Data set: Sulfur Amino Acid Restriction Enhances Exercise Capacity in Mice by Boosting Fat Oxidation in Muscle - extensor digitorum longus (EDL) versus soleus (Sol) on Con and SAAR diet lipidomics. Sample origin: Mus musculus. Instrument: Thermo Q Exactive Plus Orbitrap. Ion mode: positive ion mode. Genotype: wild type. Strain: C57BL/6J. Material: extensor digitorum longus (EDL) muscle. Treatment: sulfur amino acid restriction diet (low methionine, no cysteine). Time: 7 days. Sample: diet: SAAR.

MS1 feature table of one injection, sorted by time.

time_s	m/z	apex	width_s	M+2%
359	717.451	3.6e5	8	-
359	735.061	3.5e5	10	-
359	735.262	3.1e5	8	-
359	586.206	3.0e5	6	-
359	622.894	2.8e5	8	-
359	752.872	2.7e5	6	-
359	608.386	2.7e5	7	-
359	578.869	2.6e5	8	-
359	608.219	2.5e5	6	-
359	936.332	2.4e5	6	-
359	892.054	2.4e5	10	-
359	752.671	2.3e5	7	-
359	735.462	2.1e5	7	-
360	761.477	2.8e5	7	-
362	679.315	4.2e5	17	-
362	266.172	2.9e5	10	-
362	683.404	2.8e5	27	-
362	395.226	2.0e5	32	-
362	532.245	2.0e5	10	-
362	770.282	1.9e5	6	-
363	605.278	7.7e5	15	-
363	822.433	3.7e5	13	-
364	674.359	1.8e6	15	-
364	302.196	1.6e6	20	-
364	748.396	8.5e5	15	-
364	555.321	2.0e5	14	-
364	753.351	2.0e5	11	-
364	379.216	2.0e5	10	-
366	270.206	1.1e6	10	-
366	252.196	4.0e5	8	-
367	327.159	7.9e5	10	-
367	609.368	3.6e5	31	-
369	531.241	6.6e5	25	-
369	426.233	2.4e5	30	-
369	514.250	2.1e5	23	-
370	358.258	1.2e6	25	-
371	384.274	8.9e5	27	-
371	330.227	5.5e5	24	-
371	316.248	3.9e5	7	-
373	542.281	4.5e5	20	-
373	307.151	3.7e5	21	-
373	616.318	2.5e5	14	-
374	688.375	1.3e6	18	-
374	619.293	6.8e5	15	-
374	584.364	4.7e5	24	-
374	693.330	3.4e5	11	-
376	610.379	1.0e6	39	-
376	762.411	4.7e5	20	-
376	457.204	4.5e5	25	-
376	556.333	4.3e5	21	-
376	597.368	3.3e5	14	-
376	597.937	3.1e5	37	-
376	616.369	2.1e5	10	-
377	622.379	1.8e6	36	-
377	536.343	1.7e6	31	-
377	545.257	1.2e6	13	-
377	537.879	5.7e5	48	-
377	496.239	3.5e5	15	-
377	697.420	2.8e5	11	-
377	521.315	2.0e5	10	-
378	471.220	1.2e6	17	-
378	468.244	9.3e5	21	-
378	311.127	7.7e5	8	-
378	496.275	4.6e5	28	-
378	454.228	3.1e5	7	-
378	348.201	2.9e5	13	-
378	498.342	2.6e5	27	-
378	749.356	2.3e5	10	-
378	565.342	2.3e5	17	-
380	670.364	1.8e6	29	-
380	744.401	8.3e5	32	-
380	261.109	6.9e5	15	-
380	602.338	5.5e5	13	-
380	820.454	4.3e5	14	-
380	570.312	3.7e5	15	-
380	530.369	3.0e5	17	-
380	760.396	2.8e5	7	-
381	429.248	8.3e5	10	-
381	533.257	7.1e5	18	-
381	422.238	5.2e5	29	-
381	675.319	4.5e5	20	-
381	751.372	3.6e5	10	-
381	477.289	2.8e5	15	-
381	510.254	2.6e5	7	-
383	612.322	9.5e5	28	-
383	528.301	7.4e5	20	-
383	678.406	7.2e5	57	-
383	406.207	6.9e5	17	-
383	343.154	4.3e5	7	-
383	554.281	3.6e5	29	-
384	746.417	9.2e5	21	-
384	325.143	7.9e5	7	-
384	680.421	7.7e5	28	-
384	568.296	7.1e5	31	-
384	677.335	6.0e5	18	-
384	360.180	5.9e5	6	-
384	601.283	5.5e5	21	-
384	442.337	4.6e5	6	-
384	507.336	4.3e5	13	-
384	433.299	3.9e5	18	-
384	568.369	3.9e5	15	-
384	433.262	3.2e5	13	-
385	450.233	1.0e6	36	-
385	397.183	1.0e6	13	-
385	603.298	8.9e5	17	-
385	252.195	8.4e5	8	-
385	642.333	4.7e5	17	-
385	970.506	4.6e5	6	-
385	818.438	4.4e5	18	-
385	377.215	4.3e5	27	-
385	586.358	3.9e5	15	-
385	754.458	3.6e5	15	-
387	896.469	1.8e6	10	-
387	532.348	1.7e6	50	-
387	364.196	1.5e6	14	-
387	394.207	1.4e6	15	-
387	538.286	1.4e6	32	-
387	459.220	1.3e6	15	-
387	482.296	8.6e5	32	-
387	332.206	7.7e5	22	-
387	480.244	6.5e5	28	-
387	673.383	5.6e5	18	-
387	667.409	5.4e5	13	-
387	587.303	5.2e5	18	-
387	590.286	5.1e5	10	-
387	419.242	5.0e5	7	-
387	354.263	4.9e5	7	-
387	654.406	4.9e5	25	-
387	664.427	4.6e5	21	-
387	435.278	4.3e5	29	-
387	479.304	3.8e5	10	-
387	610.307	3.7e5	20	-
387	581.372	3.5e5	8	-
388	716.406	1.5e6	22	-
388	606.384	1.2e6	28	-
388	827.387	9.2e5	7	-
388	624.395	8.2e5	32	-
388	455.225	6.3e5	19	-
388	600.359	5.2e5	14	-
388	742.385	5.2e5	18	-
388	352.196	5.0e5	7	-
388	778.406	4.3e5	7	-
388	459.314	4.3e5	13	-
388	558.327	4.2e5	20	-
390	704.369	9.8e5	10	-
390	660.380	6.9e5	10	-
390	604.354	6.1e5	7	-
390	415.232	5.3e5	17	-
390	792.365	5.3e5	7	-
390	804.458	4.9e5	14	-
390	570.348	4.5e5	17	-
391	728.406	1.7e6	22	-
391	253.143	1.7e6	12	-
391	586.343	1.6e6	12	-
391	530.317	1.4e6	10	-
391	580.369	1.2e6	25	-
391	454.264	1.2e6	15	-
391	477.335	1.1e6	18	-
391	341.195	9.4e5	32	-
391	529.262	8.0e5	22	-
391	344.279	7.5e5	6	-
391	368.279	7.2e5	7	-
391	279.122	6.1e5	6	-
391	478.338	6.1e5	18	-
391	800.427	5.9e5	18	-
391	297.206	5.7e5	8	-
391	527.246	5.1e5	22	-
391	661.340	4.4e5	18	-
392	630.333	1.6e6	15	-
392	341.232	1.0e6	10	-
392	880.474	1.0e6	10	-
392	730.422	9.9e5	18	-
392	702.390	9.8e5	11	-
392	594.385	9.1e5	25	-
392	802.443	8.3e5	21	-
392	526.322	7.8e5	13	-
392	564.374	7.8e5	21	-
392	686.359	5.3e5	24	-
392	540.337	5.2e5	17	-
392	496.311	5.1e5	26	-
392	607.388	4.3e5	18	-
392	540.265	4.0e5	7	-
392	734.431	3.8e5	20	-
394	756.437	1.6e6	22	-
394	552.338	1.5e6	36	-
394	255.159	1.4e6	11	-
394	494.259	1.3e6	25	-
394	550.358	1.2e6	38	-
394	650.411	9.3e5	46	-
394	604.369	9.2e5	47	-
394	452.285	8.8e5	15	-
394	616.353	8.0e5	17	-
394	517.262	7.5e5	15	-
394	878.401	7.4e5	6	-
394	590.390	6.2e5	65	-
394	811.393	5.7e5	6	-
394	858.469	5.3e5	15	-
394	422.202	5.2e5	14	-
394	608.400	5.1e5	22	-
394	370.222	4.6e5	7	-
